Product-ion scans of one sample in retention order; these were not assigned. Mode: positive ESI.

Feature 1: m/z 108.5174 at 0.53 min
strong (>30%): 87.005 96.009
medium (5-30%): 86.007 88.022 95.012 97.010 97.028 98.012 105.014
weak (<5%): 89.935 90.947 107.013

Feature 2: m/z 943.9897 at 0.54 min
strong (>30%): 943.982
medium (5-30%): 355.900 442.838 454.789 594.655 607.215 616.676 642.727 644.548 675.408 750.158 786.074 804.110 825.554 884.533
weak (<5%): 293.021 550.791 570.750 655.654 735.852 789.536 882.146

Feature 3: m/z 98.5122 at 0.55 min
strong (>30%): 88.023
medium (5-30%): 79.021 81.073 87.005 97.009
weak (<5%): 96.931

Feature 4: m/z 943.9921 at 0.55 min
strong (>30%): 943.994
medium (5-30%): 80.949 125.035 140.064 411.662 492.709 494.691 526.696 550.647 582.773 592.750 628.613 638.631 656.979 660.631 736.287 763.752 814.050 834.513 842.530 843.590 904.242

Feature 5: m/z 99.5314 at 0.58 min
strong (>30%): 79.018 88.024 97.027
medium (5-30%): 81.033 87.004 90.937

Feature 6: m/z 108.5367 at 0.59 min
strong (>30%): 87.005 96.008
medium (5-30%): 81.033 86.006 89.940 96.092 97.026 98.984 99.004 100.941

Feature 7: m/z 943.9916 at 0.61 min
strong (>30%): 943.995
medium (5-30%): 82.944 218.888 383.944 496.657 641.666 658.827 708.937 710.561 712.747 722.291 762.656 767.594 769.180 779.700 782.575 794.597 838.302 848.153 849.631 890.974 941.352

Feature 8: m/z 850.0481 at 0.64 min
strong (>30%): 808.002 809.001
medium (5-30%): 198.075 212.914 223.935 233.905 245.938 248.906 249.897 286.027 319.932 320.913 325.785 354.875 369.970 451.953 543.964 587.730 618.647 656.633 675.972 850.057

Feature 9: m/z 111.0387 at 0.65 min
strong (>30%): 87.005 88.023 96.009 97.027
medium (5-30%): 77.998 79.019 97.012 99.011 105.014 109.039
weak (<5%): 94.036 99.946 106.014 106.028

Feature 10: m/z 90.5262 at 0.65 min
strong (>30%): 88.024
medium (5-30%): 79.020 87.022 87.992

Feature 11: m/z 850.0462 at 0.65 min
strong (>30%): 808.005 809.003
medium (5-30%): 132.989 175.997 185.044 230.919 245.936 246.924 247.931 299.922 300.994 317.941 350.963 359.955 429.684 504.087 543.938 650.842 655.971 675.982 809.988 850.049

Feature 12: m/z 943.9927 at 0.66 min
strong (>30%): 943.992
medium (5-30%): 368.920 441.870 560.772 629.700 671.102 680.841 766.256 780.623 783.494 792.694 801.682 820.842 937.793
weak (<5%): 496.169 528.847 674.819 678.357 696.505 699.671 783.034 842.522

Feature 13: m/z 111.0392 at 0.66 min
strong (>30%): 87.005 88.023 96.009 97.028
medium (5-30%): 79.017 99.012 105.014
weak (<5%): 77.998 83.056 89.935 100.033 109.129

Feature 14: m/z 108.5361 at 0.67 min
strong (>30%): 87.005 96.010
medium (5-30%): 86.006 88.018 90.946 95.010 99.948 105.013

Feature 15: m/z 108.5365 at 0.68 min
strong (>30%): 86.007 87.004 96.008
medium (5-30%): 89.964 95.011

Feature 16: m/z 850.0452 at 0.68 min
strong (>30%): 808.001
medium (5-30%): 227.922 230.930 245.933 246.924 261.940 299.922 320.939 337.943 341.943 498.692 543.960 554.037 675.975 693.995 773.710 775.116 809.007 810.020
weak (<5%): 167.945 317.956 695.009

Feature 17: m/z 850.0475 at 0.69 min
strong (>30%): 808.004
medium (5-30%): 88.019 153.012 175.986 183.956 243.938 244.925 245.936 556.742 563.960 676.001 782.702 808.998
weak (<5%): 230.929 238.008 295.994 320.934 543.953 552.693 575.736 635.976 711.731

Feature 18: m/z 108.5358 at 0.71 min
strong (>30%): 87.005 88.021 96.009
medium (5-30%): 79.013 82.996 87.040 97.027 105.013 107.025
weak (<5%): 90.949

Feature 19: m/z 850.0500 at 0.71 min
strong (>30%): 808.002 809.009
medium (5-30%): 185.950 217.074 228.908 236.958 245.884 245.939 249.901 266.923 291.941 357.950 451.946 456.937 533.824 570.802 583.977 642.792 655.965 720.309 763.701 794.698

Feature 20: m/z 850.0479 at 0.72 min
strong (>30%): 808.001
medium (5-30%): 141.970 167.939 246.926 250.908 315.949 319.939 351.261 527.768 543.948 583.974 635.976 693.978 809.001 810.021 850.042
weak (<5%): 317.896 432.955 563.940 563.975 675.998 676.037

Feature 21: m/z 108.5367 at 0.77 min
strong (>30%): 86.006 87.006 96.009
medium (5-30%): 77.998 81.033 88.026 95.010 97.028 105.016
weak (<5%): 99.949

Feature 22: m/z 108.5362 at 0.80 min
strong (>30%): 87.004 95.012 96.009
medium (5-30%): 78.001 79.016 88.023 90.948 97.012
weak (<5%): 76.999

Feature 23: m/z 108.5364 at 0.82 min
strong (>30%): 87.004 96.009
medium (5-30%): 77.011 77.998 81.031 86.008 86.050 88.028 90.923 90.945 92.057 95.012 99.015 99.949 105.013

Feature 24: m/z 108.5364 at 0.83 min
strong (>30%): 87.003 96.010
medium (5-30%): 86.009 88.021 90.950 95.012 97.029 105.014 106.031
weak (<5%): 90.905 100.027

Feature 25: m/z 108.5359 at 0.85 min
strong (>30%): 87.004 96.010
medium (5-30%): 77.999 79.020 86.003 90.947 91.028 95.010 95.907 100.031 103.878 105.015 106.017

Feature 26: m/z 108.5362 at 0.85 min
strong (>30%): 87.005 96.010
medium (5-30%): 86.007 88.025 95.010 95.993

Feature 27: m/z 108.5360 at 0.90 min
strong (>30%): 86.007 87.003 96.010 97.029
medium (5-30%): 90.947 95.011 95.030 99.013 107.018

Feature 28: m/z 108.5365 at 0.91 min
strong (>30%): 87.004 96.009
medium (5-30%): 95.010 100.019 105.011

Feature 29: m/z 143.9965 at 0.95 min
strong (>30%): 79.019 84.959 88.023 97.027 100.033 109.038 111.039 122.021
medium (5-30%): 88.952 98.098 102.970 107.066 125.028 126.036 128.060 143.999

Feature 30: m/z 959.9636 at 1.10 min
strong (>30%): 299.060 957.986
medium (5-30%): 80.948 106.949 155.981 239.096 344.988 355.061 355.086 451.399 454.941 487.819 554.732 570.765 571.875 610.757 645.845 783.190 828.193 832.604 844.157 958.044

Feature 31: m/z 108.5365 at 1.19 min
strong (>30%): 87.004 96.010 97.026
medium (5-30%): 77.999 86.003 88.023 94.012 95.010 99.947 105.015

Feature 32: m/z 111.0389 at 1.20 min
strong (>30%): 79.017 87.005 88.023 96.009 97.027
medium (5-30%): 96.116 105.014
weak (<5%): 77.995 97.119 99.013 100.013 108.016

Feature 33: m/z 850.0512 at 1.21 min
strong (>30%): 807.998
medium (5-30%): 151.971 175.970 182.977 243.950 245.934 248.918 306.015 451.959 543.961 563.960 635.977 809.007 850.049
weak (<5%): 165.941 388.993 391.945 411.967 420.985 504.282 616.875 724.734

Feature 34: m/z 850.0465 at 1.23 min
strong (>30%): 808.001
medium (5-30%): 80.947 212.912 245.934 246.917 265.828 352.935 495.716 511.951 543.958 563.964 675.993 808.993 809.032 850.054
weak (<5%): 203.966 227.925 493.939 536.680 543.481 583.987 755.607

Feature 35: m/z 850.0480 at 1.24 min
strong (>30%): 808.006
medium (5-30%): 135.973 183.952 185.948 185.982 212.913 236.965 245.941 248.909 297.949 339.947 369.948 450.793 513.964 543.966 563.966 655.979 657.960 675.975 730.233 808.998 850.053

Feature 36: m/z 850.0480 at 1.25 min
strong (>30%): 808.004
medium (5-30%): 175.993 245.931 246.922 280.965 326.954 329.975 359.962 399.775 436.918 675.993 694.016 808.949 809.008 810.000
weak (<5%): 165.952 210.924 232.923 244.924 290.927 649.706 654.888

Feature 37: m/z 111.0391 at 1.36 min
strong (>30%): 87.004 88.023 96.009 97.028
medium (5-30%): 77.999 79.020 99.013 105.017 106.014
weak (<5%): 84.040 87.108 88.064 91.030 92.091 98.014 109.035

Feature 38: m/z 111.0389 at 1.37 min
strong (>30%): 87.004 88.023 96.009 97.029
medium (5-30%): 78.000 79.018 105.015
weak (<5%): 82.995 87.999 88.951 97.005 98.028 98.939 99.014 109.046

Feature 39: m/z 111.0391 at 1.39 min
strong (>30%): 87.004 88.023 96.008
medium (5-30%): 97.028 100.033 105.014
weak (<5%): 77.998 94.029 99.011 111.043

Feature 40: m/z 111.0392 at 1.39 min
strong (>30%): 87.005 88.023 96.010 97.029
medium (5-30%): 79.019 99.012 100.034 105.018
weak (<5%): 95.961 99.949 106.017 108.957 109.038

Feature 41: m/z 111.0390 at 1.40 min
strong (>30%): 87.003 88.023 96.010 97.029
medium (5-30%): 79.019 97.011 99.016 105.014
weak (<5%): 86.022 93.859 95.983 98.029 100.035 100.938 104.036 106.016 109.027 111.039

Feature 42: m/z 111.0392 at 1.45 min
strong (>30%): 79.018 87.004 88.023 96.009 97.028
medium (5-30%): 99.012 105.015
weak (<5%): 87.038 88.000 88.119 88.967 95.029 99.952 100.032 100.123 106.033 108.959 111.037

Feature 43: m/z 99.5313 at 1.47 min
strong (>30%): 79.018 88.023 97.028
medium (5-30%): 81.042 88.104 90.020 96.011 97.011 98.022

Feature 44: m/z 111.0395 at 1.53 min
strong (>30%): 87.005 88.023 96.009 97.029
medium (5-30%): 77.999 79.019 99.013 105.015
weak (<5%): 94.009 98.029 100.027 109.018

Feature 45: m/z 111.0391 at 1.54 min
strong (>30%): 87.004 88.022 96.009 97.028
medium (5-30%): 78.000 79.018 99.012 108.018
weak (<5%): 97.007 100.024 100.948 105.014 106.015 109.030

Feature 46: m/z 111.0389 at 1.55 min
strong (>30%): 87.004 88.024 96.009 97.029
medium (5-30%): 77.999 79.015 90.007 99.012 100.035 105.013
weak (<5%): 77.014 94.041 99.108 106.014 107.966

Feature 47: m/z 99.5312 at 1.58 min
strong (>30%): 88.023 97.027
medium (5-30%): 79.016 86.982 89.022 90.950

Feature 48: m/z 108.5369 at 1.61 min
strong (>30%): 87.004 96.010
medium (5-30%): 77.996 79.016 86.007 86.987 88.022 89.932 90.908 98.020

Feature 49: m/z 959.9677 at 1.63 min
strong (>30%): 957.987
medium (5-30%): 166.954 167.060 245.937 259.900 294.909 344.940 355.065 378.968 388.926 422.762 457.965 536.706 747.617 754.680 799.667 800.151 846.605 901.718 903.005 922.005 940.958

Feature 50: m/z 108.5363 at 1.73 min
strong (>30%): 87.004 96.010
medium (5-30%): 77.996 86.007 90.946 95.010 97.028 98.019 99.012 105.015

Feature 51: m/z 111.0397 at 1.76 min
strong (>30%): 79.019 87.004 88.024 96.007 97.029 105.014
medium (5-30%): 77.997 82.994 87.090 94.029 94.052 96.088 97.013 99.023

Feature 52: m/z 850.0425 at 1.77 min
strong (>30%): 808.002
medium (5-30%): 175.004 175.987 243.943 245.936 246.923 248.916 254.953 319.935 675.980 809.011 810.031 850.048
weak (<5%): 227.923 236.953 276.975 299.937 336.773 381.005 425.030 472.011 805.898

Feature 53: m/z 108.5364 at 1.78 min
strong (>30%): 87.003 96.010
medium (5-30%): 81.941 86.009 88.023 90.905 95.012 97.024 105.017 106.992

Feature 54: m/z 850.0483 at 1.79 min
strong (>30%): 808.003
medium (5-30%): 155.979 237.966 245.934 248.919 278.881 289.941 319.935 335.963 359.937 365.836 442.000 572.700 583.980 675.979 676.085 808.067 809.013 850.037
weak (<5%): 182.968 252.979 461.207

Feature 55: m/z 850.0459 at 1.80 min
strong (>30%): 808.000
medium (5-30%): 167.943 245.933 248.914 257.931 319.922 320.927 334.020 411.953 447.781 543.928 675.971 741.299 809.004 850.040
weak (<5%): 207.925 212.920 232.920 266.934 317.929 456.792 810.011

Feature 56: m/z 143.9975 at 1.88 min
strong (>30%): 79.019 84.961 88.023 122.019
medium (5-30%): 83.021 89.020 92.025 97.060 100.028 101.055 102.035 102.971 111.040 118.066 120.044 120.980 121.966 125.988

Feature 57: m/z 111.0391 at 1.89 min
strong (>30%): 87.005 88.023 96.009 97.028
medium (5-30%): 79.022 99.012 105.012
weak (<5%): 89.024 96.102 96.122 98.127 100.031 108.021

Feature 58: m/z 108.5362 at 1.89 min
strong (>30%): 87.004 96.012
medium (5-30%): 86.004 88.021 89.941 97.029 100.943 105.015

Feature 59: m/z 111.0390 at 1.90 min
strong (>30%): 87.005 88.023 96.009
medium (5-30%): 79.017 97.028 98.954 99.012 105.015 106.024 109.034
weak (<5%): 83.043 87.102 91.028 93.070 97.010 100.942 107.010

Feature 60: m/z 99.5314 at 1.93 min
strong (>30%): 79.019 88.023 97.028
medium (5-30%): 87.004 96.012 96.904 98.029
weak (<5%): 96.965 97.087

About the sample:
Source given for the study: Homo sapiens
MS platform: maXis
Study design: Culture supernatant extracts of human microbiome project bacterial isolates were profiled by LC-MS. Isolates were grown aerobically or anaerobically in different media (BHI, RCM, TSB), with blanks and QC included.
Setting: anaerobic
Method: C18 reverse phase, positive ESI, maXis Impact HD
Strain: Prevotella amnii CRIS 21A-A
Extract: SPE, 100% methanol elution
Medium: brain heart infusion broth
Material: culture supernatant
Study: HMP cultures full set
